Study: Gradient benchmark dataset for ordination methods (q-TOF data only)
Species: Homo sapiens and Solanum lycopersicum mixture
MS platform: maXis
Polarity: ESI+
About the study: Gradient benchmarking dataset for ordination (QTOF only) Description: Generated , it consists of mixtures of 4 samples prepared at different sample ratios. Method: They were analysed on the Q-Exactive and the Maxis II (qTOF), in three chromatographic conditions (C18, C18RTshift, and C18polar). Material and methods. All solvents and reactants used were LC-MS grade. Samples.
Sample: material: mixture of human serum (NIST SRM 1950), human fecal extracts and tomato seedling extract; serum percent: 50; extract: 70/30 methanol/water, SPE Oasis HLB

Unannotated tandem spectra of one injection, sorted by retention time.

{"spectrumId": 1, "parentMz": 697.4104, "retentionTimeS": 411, "mz_array": [697.4156, 452.2676, 639.4124, 537.3250, 375.2407, 695.4286, 337.1096, 433.2347, 209.0778, 339.2285, 219.1368, 165.0870], "intensity_array": [999, 38, 35, 34, 30, 27, 27, 27, 26, 25, 23, 23]}

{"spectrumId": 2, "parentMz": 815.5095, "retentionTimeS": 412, "mz_array": [815.5139, 415.2737, 397.2798, 477.2278, 399.2757, 441.3354, 357.2937, 355.1682, 813.5336, 292.2299, 177.1080, 202.0633, 437.1935, 184.0725, 195.0898, 487.3777, 291.2269, 353.1620], "intensity_array": [999, 15, 14, 13, 7, 7, 7, 7, 6, 6, 6, 6, 6, 6, 6, 6, 5, 5]}

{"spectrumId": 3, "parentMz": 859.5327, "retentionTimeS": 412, "mz_array": [859.5388, 341.2980, 237.1135, 487.2534, 297.1584, 485.2111, 311.2009, 487.3743, 482.3181, 504.3062, 856.5538], "intensity_array": [999, 17, 16, 13, 12, 11, 10, 10, 9, 9, 9]}

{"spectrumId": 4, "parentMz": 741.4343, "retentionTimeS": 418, "mz_array": [741.4360, 683.4350, 684.4399, 739.4889, 447.2254, 579.3339], "intensity_array": [999, 21, 9, 8, 5, 5]}

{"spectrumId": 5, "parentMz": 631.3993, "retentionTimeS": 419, "mz_array": [247.2055, 103.0381, 291.2354, 121.0586, 147.0617, 165.0945, 292.2299, 135.0819, 275.2303, 628.3177, 248.2166, 175.0936, 237.1476, 293.2311, 239.1044, 197.0679, 130.9784, 240.1124], "intensity_array": [999, 620, 460, 343, 256, 239, 215, 188, 172, 158, 152, 149, 149, 147, 138, 129, 125, 123]}

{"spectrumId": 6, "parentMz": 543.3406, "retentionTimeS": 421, "mz_array": [487.2789, 104.1057, 341.3055, 146.9816, 506.3592, 184.0725, 216.9789, 488.2793, 477.2267, 240.0967, 86.0944], "intensity_array": [999, 508, 246, 181, 136, 105, 92, 61, 53, 45, 41]}

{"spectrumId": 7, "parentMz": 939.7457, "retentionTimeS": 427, "mz_array": [639.4860, 357.2305, 640.4894, 375.2411, 339.2206, 358.2337, 641.4916, 376.2451], "intensity_array": [999, 528, 356, 217, 126, 85, 74, 41]}

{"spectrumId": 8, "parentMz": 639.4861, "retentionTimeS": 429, "mz_array": [357.2314, 339.2205, 375.2418, 358.2350, 321.2100, 340.2214, 639.4921, 376.2480], "intensity_array": [999, 655, 346, 193, 103, 102, 90, 57]}

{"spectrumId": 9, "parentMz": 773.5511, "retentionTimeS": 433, "mz_array": [357.2297, 773.5553, 375.2428, 339.2169, 358.2409, 457.3264, 340.2270, 376.2379, 355.1921, 491.2730, 771.4815, 355.2188, 209.0816, 622.0453, 474.2696, 458.3251, 473.2964, 337.1338], "intensity_array": [999, 515, 502, 427, 209, 174, 160, 100, 93, 91, 80, 68, 61, 60, 53, 53, 52, 52]}

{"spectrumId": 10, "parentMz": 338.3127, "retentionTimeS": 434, "mz_array": [268.2987, 338.3171, 269.3033], "intensity_array": [999, 403, 241]}

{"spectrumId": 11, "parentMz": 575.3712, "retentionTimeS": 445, "mz_array": [575.3768, 517.3734, 518.3849, 517.3092, 519.3828, 353.2074, 233.0679, 573.3745, 572.0254, 490.0305], "intensity_array": [999, 104, 34, 14, 12, 11, 10, 9, 9, 8]}

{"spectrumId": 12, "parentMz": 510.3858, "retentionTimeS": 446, "mz_array": [184.0738, 104.1057, 124.9989, 508.3734, 510.3923, 86.0965, 181.0263, 240.1006, 185.0781], "intensity_array": [999, 483, 278, 189, 185, 87, 71, 66, 50]}
